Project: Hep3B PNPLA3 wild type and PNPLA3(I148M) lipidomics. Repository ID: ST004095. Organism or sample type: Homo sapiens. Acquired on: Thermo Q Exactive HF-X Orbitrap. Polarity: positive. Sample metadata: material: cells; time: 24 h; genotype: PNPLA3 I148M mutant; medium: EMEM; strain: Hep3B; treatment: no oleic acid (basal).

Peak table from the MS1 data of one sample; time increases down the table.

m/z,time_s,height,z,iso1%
1519.1499,818,5.3e5,-,-
728.5589,819,2.6e6,1,55
766.5718,819,8.1e5,-,-
835.6018,820,4.0e6,-,-
707.4988,820,1.1e6,1,54
1363.0733,820,1.0e6,1,74
812.6864,820,5.6e5,-,-
669.5454,820,5.6e5,-,-
777.6097,821,3.5e6,1,17
686.5729,821,3.4e6,1,48
691.5271,821,2.6e6,1,53
774.6671,821,7.9e5,-,-
860.6139,822,1.8e6,-,-
850.6320,822,1.4e6,1,62
740.5569,822,5.9e5,1,57
768.3361,822,5.7e5,-,-
822.5976,823,4.7e6,1,57
771.6060,823,7.0e5,-,-
856.6532,823,6.6e5,-,-
712.5880,823,6.2e5,1,62
214.3872,823,6.1e5,-,-
1263.8308,824,1.1e6,1,65
850.5700,824,7.4e5,-,-
804.6236,824,5.3e5,-,-
861.6176,826,9.0e5,-,-
571.4609,826,7.7e5,-,-
713.6555,826,6.4e5,-,-
774.5347,827,8.7e5,-,-
818.6399,827,6.3e5,-,-
1136.7674,827,5.8e5,-,-
890.6381,828,1.3e6,1,48
970.7181,828,1.0e6,1,71
1482.9053,828,5.7e5,1,82
551.5587,828,5.2e5,-,-
771.6374,829,1.4e6,1,49
1440.8903,829,6.0e5,1,54
641.5488,829,5.3e5,-,-
820.6220,830,2.9e6,1,57
842.5917,830,1.3e6,1,54
628.4991,830,1.2e6,-,-
804.5476,830,8.8e5,1,46
918.6874,830,8.1e5,1,50
704.6310,830,7.9e5,-,-
1128.7382,830,6.4e5,1,74
1457.9196,830,5.8e5,1,72
794.6059,831,4.6e6,1,46
1106.7564,831,3.5e6,1,66
1181.0398,831,2.7e6,1,82
1155.0818,831,8.0e5,-,-
1123.7816,831,7.7e5,1,67
1154.0769,831,5.5e5,-,-
778.5752,832,2.6e6,1,45
610.5862,832,2.2e6,1,48
313.2736,832,2.0e6,1,22
604.5065,832,1.0e6,1,44
264.2686,832,7.5e5,-,-
530.5295,832,6.7e5,1,36
631.4698,833,4.6e6,1,43
337.2735,833,2.6e6,1,26
1207.9968,833,2.2e6,1,78
575.5032,833,2.1e6,1,38
1234.0187,833,1.8e6,1,82
1207.0553,833,1.0e6,1,49
868.6068,833,9.0e5,1,48
824.6158,833,3.1e6,1,58
339.2894,833,1.1e6,-,-
636.5561,834,6.2e6,1,45
601.5191,834,9.5e5,1,50
1279.8251,834,7.9e5,1,66
619.5300,834,5.3e5,-,-
657.4857,835,2.7e6,1,35
1237.8149,838,2.2e6,1,64
707.6055,838,1.8e6,1,49
745.6556,839,4.6e6,1,35
723.6019,839,4.0e6,1,47
1005.8566,839,1.5e6,1,69
1011.9061,839,1.2e6,1,73
352.2457,839,7.7e5,-,-
725.6874,839,6.8e5,1,52
759.6734,839,6.3e5,-,-
729.6613,840,2.3e6,1,39
1027.9128,840,1.4e6,1,82
827.6341,840,1.2e6,-,-
824.6615,840,6.1e5,1,58
700.6066,841,6.5e5,-,-
290.2688,841,5.9e5,-,-
739.5734,841,5.3e5,1,49
944.7033,842,9.5e5,1,63
658.5963,842,7.1e5,-,-
686.5751,843,1.4e6,1,51
641.5979,843,1.2e6,1,50
692.5274,843,1.0e6,1,34
658.6248,843,8.5e5,1,51
271.1515,843,8.4e5,-,-
742.5726,843,6.0e5,-,-
818.5666,844,2.1e6,1,57
691.5277,844,1.4e6,-,-
768.5883,844,1.3e6,1,49
655.5659,844,1.2e6,1,58
708.5012,844,5.3e5,-,-
760.6897,844,5.2e5,1,78
640.5628,844,9.0e5,1,44
369.3516,844,6.6e5,1,35
618.5821,844,6.2e5,1,47
600.5715,844,5.5e5,1,57
846.6002,845,2.9e6,1,60
712.5874,845,1.0e6,1,55
826.6313,846,2.6e6,-,-
717.5431,846,7.7e5,-,-
792.5512,847,4.0e6,1,45
629.5503,847,3.2e6,1,45
772.6212,847,1.9e6,1,50
1353.8627,847,1.5e6,1,70
1540.1317,847,8.5e5,1,82
866.2006,847,7.6e5,1,69
861.6181,847,6.6e5,-,-
814.5315,847,5.4e5,1,51
732.5889,848,6.6e5,-,-
888.6464,849,1.3e6,1,51
1120.7717,850,7.6e5,1,79
1026.6759,850,5.7e5,1,73
725.6084,850,5.7e5,-,-
614.5481,851,5.7e6,1,47
665.5116,851,2.3e6,1,47
630.5216,851,6.4e5,1,37
592.5663,852,5.2e6,1,44
574.5556,852,5.1e6,1,45
660.5562,852,2.1e6,1,41
681.4843,852,1.4e6,1,39
636.6030,852,1.4e6,-,-
782.6544,852,6.9e5,1,51
1202.0995,853,1.0e6,1,73
848.6118,853,8.5e5,-,-
790.5854,853,5.2e5,-,-
890.6636,854,1.7e6,1,54
641.5116,855,5.8e6,1,40
796.6213,855,5.2e6,1,48
636.5560,855,5.1e6,1,47
626.5137,855,4.7e6,1,37
1198.0902,855,4.2e6,1,91
570.5471,855,3.1e6,1,37
346.3332,855,2.5e6,1,28
657.4857,855,1.9e6,1,34
1165.0314,855,1.3e6,1,67
577.4799,855,1.2e6,1,47
619.5295,855,1.1e6,1,50
363.2891,855,8.1e5,-,-
1001.9053,855,7.1e5,-,-
1197.0852,855,5.5e5,-,-
299.2579,855,3.0e6,1,16
667.5277,855,2.2e6,1,47
313.2734,855,1.4e6,1,25
1229.0627,855,1.1e6,1,107
609.5337,855,7.7e5,-,-
572.5245,855,7.2e5,-,-
1256.0810,855,6.2e5,-,-
820.5844,856,4.3e6,1,50
662.5719,856,2.9e6,1,44
807.6351,856,2.6e6,1,45
938.6766,856,2.4e6,1,49
844.5814,856,1.8e6,1,43
943.6329,856,1.1e6,1,41
1398.1481,856,1.1e6,1,98
1191.0455,856,1.1e6,1,83
681.5814,856,1.0e6,-,-
645.5452,856,6.8e5,-,-
341.3050,856,6.5e5,-,-
717.6134,856,6.0e5,-,-
852.6472,856,5.4e5,-,-
603.4958,857,2.0e6,1,44
579.5345,857,1.6e6,1,39
683.5002,857,1.0e6,1,40
886.6283,857,9.0e5,-,-
339.2893,857,7.4e5,-,-
1372.1315,857,6.6e5,-,-
1610.2080,857,6.3e5,1,120
756.6349,858,5.1e6,1,50
738.6239,858,1.6e6,1,53
619.4700,858,8.4e5,-,-
576.5710,858,7.2e5,-,-
483.4084,858,5.8e5,-,-
778.6162,859,2.4e6,1,46
862.6315,859,2.3e6,1,64
800.5549,859,1.5e6,1,66
794.5673,859,1.4e6,1,51
598.5404,859,1.3e6,-,-
629.5089,859,8.4e5,-,-
742.5355,859,8.2e5,-,-
849.6184,859,7.9e5,-,-
734.6052,859,6.3e5,-,-
761.6435,860,7.1e6,-,-
781.6198,860,3.7e6,1,49
890.6347,860,2.0e6,1,54
1391.1043,860,1.1e6,1,94
1365.0848,860,7.4e5,1,61
230.1237,860,5.1e5,-,-
833.6512,861,6.6e6,1,47
658.5099,861,1.9e6,-,-
631.5656,861,1.9e6,1,62
624.5553,861,1.3e6,-,-
